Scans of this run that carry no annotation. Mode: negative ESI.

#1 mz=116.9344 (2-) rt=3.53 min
**weak** 73.029
**medium** 99.926
**very strong** 116.934

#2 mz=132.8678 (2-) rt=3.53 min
**weak** 132.929 / 133.002
**very strong** 132.868

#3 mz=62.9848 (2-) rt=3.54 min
**strong** 62.992
**very strong** 62.985

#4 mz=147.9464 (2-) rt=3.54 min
**weak** 57.033 / 59.013 / 60.835 / 61.974 / 62.985 / 65.147 / 67.341 / 68.916 / 70.200 / 77.573 / 94.145 / 95.646 / 121.453 / 123.848 / 143.515 / 147.947 / 158.864 / 165.740
**very strong** 103.957

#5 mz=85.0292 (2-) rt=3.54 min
**medium** 54.971 / 59.069 / 68.538 / 68.956 / 71.610 / 73.350 / 73.679 / 74.165 / 76.011 / 87.504 / 96.574
**very strong** 85.029

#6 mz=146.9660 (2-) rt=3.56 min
**very strong** 61.988

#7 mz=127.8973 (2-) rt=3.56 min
**weak** 61.139 / 61.218 / 62.386 / 63.630 / 81.214 / 96.810 / 122.831 / 149.678
**very strong** 127.897

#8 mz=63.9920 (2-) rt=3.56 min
**weak** 63.962
**very strong** 63.992

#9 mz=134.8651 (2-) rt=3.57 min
**weak** 91.632
**very strong** 134.865

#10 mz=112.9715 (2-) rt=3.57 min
**weak** 53.210 / 56.455 / 57.076 / 58.277 / 60.359 / 62.069 / 65.921 / 66.045 / 66.795 / 70.620 / 78.291 / 82.230 / 91.634 / 95.953 / 97.198 / 97.948 / 109.792 / 114.565 / 114.811
**medium** 68.995 / 81.953
**very strong** 112.972

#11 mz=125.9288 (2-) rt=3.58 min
**medium** 125.929
**very strong** 125.900

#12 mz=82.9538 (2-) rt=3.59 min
**weak** 50.977 / 62.935 / 66.959 / 67.116 / 68.067 / 69.075 / 72.418 / 72.912 / 74.046 / 74.789 / 75.513 / 76.308 / 87.411
**very strong** 82.954

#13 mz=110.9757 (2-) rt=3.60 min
**weak** 80.965 / 95.952
**medium** 79.957
**very strong** 110.976

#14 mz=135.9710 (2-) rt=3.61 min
**weak** 105.960
**medium** 80.965 / 109.942
**very strong** 135.971

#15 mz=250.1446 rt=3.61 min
**weak** 68.091 / 135.069 / 165.865 / 173.990 / 199.130 / 228.809
**very strong** 250.145

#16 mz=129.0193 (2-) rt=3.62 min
**weak** 53.758 / 62.216 / 69.910 / 74.037 / 88.500 / 90.178 / 91.631 / 91.634 / 93.988 / 111.173 / 112.471 / 125.131 / 130.627 / 134.862 / 139.684
**medium** 129.019
**very strong** 85.029

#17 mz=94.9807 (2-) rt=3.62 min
**weak** 54.236 / 57.701 / 59.743 / 60.575 / 69.386 / 76.970 / 91.634 / 98.236
**strong** 79.957
**very strong** 94.981

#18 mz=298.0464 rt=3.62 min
**medium** 149.010 / 150.009 / 180.977 / 184.956 / 236.209 / 264.984 / 274.005
**strong** 265.984 / 282.017
**very strong** 298.048

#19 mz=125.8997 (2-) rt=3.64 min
**medium** 125.929
**very strong** 125.900

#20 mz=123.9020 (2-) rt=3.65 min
**very strong** 123.902

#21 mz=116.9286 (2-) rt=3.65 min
**weak** 73.029
**medium** 99.926
**very strong** 116.929

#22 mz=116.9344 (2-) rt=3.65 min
**weak** 85.336
**medium** 99.926
**very strong** 116.934

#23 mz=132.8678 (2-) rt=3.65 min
**weak** 132.929 / 133.002
**very strong** 132.868

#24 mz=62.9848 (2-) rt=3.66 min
**strong** 62.992
**very strong** 62.985

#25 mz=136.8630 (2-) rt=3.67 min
**weak** 50.477 / 53.747 / 53.761 / 53.897 / 55.499 / 56.665 / 58.700 / 58.865 / 60.177 / 67.938 / 71.053 / 72.951 / 73.343 / 77.136 / 79.957 / 80.361 / 91.427 / 145.964
**very strong** 136.863

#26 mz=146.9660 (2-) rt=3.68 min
**weak** 146.966
**very strong** 61.988

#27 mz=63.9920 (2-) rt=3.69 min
**weak** 63.962
**very strong** 63.992

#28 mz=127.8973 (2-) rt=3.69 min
**weak** 52.461 / 57.374 / 68.097 / 76.477 / 85.064 / 136.020 / 145.282
**very strong** 127.897

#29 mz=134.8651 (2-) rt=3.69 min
**weak** 91.634
**very strong** 134.865

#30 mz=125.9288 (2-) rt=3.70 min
**medium** 71.435
**very strong** 125.929

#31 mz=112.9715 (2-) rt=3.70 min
**weak** 50.783 / 55.303 / 62.092 / 62.988 / 66.425 / 69.631 / 74.464 / 82.961 / 94.323 / 107.731 / 115.826 / 117.038 / 125.973 / 130.735
**medium** 68.995 / 81.953
**very strong** 112.972

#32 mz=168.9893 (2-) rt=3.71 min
**medium** 52.776 / 55.069 / 63.496 / 66.309 / 72.766 / 81.018 / 86.401 / 91.240 / 98.254 / 111.785 / 113.680 / 115.334 / 118.136 / 125.674 / 136.447 / 140.743 / 145.133 / 151.555
**strong** 132.868
**very strong** 134.866 / 168.990

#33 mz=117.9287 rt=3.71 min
**weak** 50.042
**medium** 100.926
**very strong** 117.929

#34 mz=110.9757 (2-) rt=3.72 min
**weak** 80.965 / 95.952
**medium** 79.957
**very strong** 110.976

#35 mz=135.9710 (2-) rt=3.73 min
**weak** 105.960
**medium** 80.965 / 109.942
**very strong** 135.971

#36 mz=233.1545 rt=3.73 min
**weak** 233.028
**very strong** 233.155

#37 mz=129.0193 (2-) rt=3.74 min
**weak** 51.252 / 52.740 / 70.740 / 75.769 / 82.828 / 89.230 / 100.947 / 102.206
**medium** 129.019
**very strong** 85.029

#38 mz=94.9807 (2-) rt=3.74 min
**weak** 50.588 / 52.081 / 52.153 / 58.516 / 67.030 / 71.782 / 74.725 / 77.019 / 78.745 / 83.223 / 84.501 / 86.418 / 88.019 / 91.634 / 100.275 / 106.877
**strong** 79.957
**very strong** 94.981

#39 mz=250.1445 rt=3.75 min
**weak** 66.914 / 115.092 / 166.142 / 197.940
**very strong** 250.145

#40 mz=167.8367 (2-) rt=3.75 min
**weak** 51.360 / 63.199 / 66.967 / 68.046 / 68.979 / 70.274 / 74.651 / 100.695 / 106.239 / 109.077 / 112.512 / 112.919 / 121.539 / 140.999 / 189.649
**medium** 167.837
**very strong** 132.868

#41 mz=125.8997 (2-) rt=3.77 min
**weak** 71.433
**very strong** 125.900

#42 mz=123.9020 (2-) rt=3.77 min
**weak** 123.935
**very strong** 123.902

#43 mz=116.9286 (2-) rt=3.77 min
**weak** 73.029
**medium** 99.926
**very strong** 116.929

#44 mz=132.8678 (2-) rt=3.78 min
**weak** 132.929 / 133.002
**very strong** 132.868

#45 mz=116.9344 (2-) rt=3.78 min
**weak** 73.029
**medium** 99.926
**very strong** 116.934

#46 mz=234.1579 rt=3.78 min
**very strong** 234.158

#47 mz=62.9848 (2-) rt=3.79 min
**strong** 62.992
**very strong** 62.985

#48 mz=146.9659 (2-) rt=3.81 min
**very strong** 61.988

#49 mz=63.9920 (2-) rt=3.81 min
**very strong** 63.992

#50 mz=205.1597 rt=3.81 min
**weak** 114.936
**very strong** 205.160

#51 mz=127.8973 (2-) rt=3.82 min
**weak** 80.565 / 83.537 / 90.521 / 106.088 / 109.515 / 142.513 / 146.258
**very strong** 127.897

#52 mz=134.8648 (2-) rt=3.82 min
**weak** 135.045
**medium** 134.895
**very strong** 134.865

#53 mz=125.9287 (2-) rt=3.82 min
**medium** 125.929
**very strong** 125.900

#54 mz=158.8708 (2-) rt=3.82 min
**medium** 114.949 / 116.929 / 158.871
**very strong** 123.902

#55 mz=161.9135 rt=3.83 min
**weak** 68.979 / 86.960 / 94.018 / 99.975 / 125.900 / 136.096
**medium** 61.988
**strong** 161.914
**very strong** 115.921

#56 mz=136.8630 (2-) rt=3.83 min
**weak** 57.877 / 58.226 / 58.696 / 58.794 / 60.012 / 60.818 / 74.779 / 77.836 / 78.159 / 79.957 / 81.049 / 82.100 / 87.109 / 103.864 / 117.848 / 142.464 / 142.757 / 151.464
**very strong** 136.863

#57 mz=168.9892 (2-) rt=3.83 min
**medium** 53.654 / 54.641 / 62.376 / 62.963 / 64.389 / 93.465 / 99.423 / 125.097 / 132.868 / 142.865 / 150.412 / 150.814 / 151.839 / 157.483 / 165.345 / 166.819
**very strong** 134.865 / 168.989

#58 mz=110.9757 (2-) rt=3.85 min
**weak** 80.965 / 95.952
**medium** 79.957
**very strong** 110.976

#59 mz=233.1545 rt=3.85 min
**weak** 54.033 / 117.972 / 122.035 / 141.003 / 158.072
**very strong** 233.155

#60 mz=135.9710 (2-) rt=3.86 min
**weak** 91.632 / 105.960 / 109.942 / 123.573 / 129.011
**medium** 80.965
**very strong** 135.971

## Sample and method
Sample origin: Mus musculus
Instrument: Thermo Exactive Plus Orbitrap
Preparation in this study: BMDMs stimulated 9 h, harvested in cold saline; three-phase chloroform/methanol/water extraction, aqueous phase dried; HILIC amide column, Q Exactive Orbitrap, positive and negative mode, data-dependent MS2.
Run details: genotype: wild type; treatment: LPS; method: HILIC, negative mode; time: 9 h; material: bone marrow-derived macrophages
Title: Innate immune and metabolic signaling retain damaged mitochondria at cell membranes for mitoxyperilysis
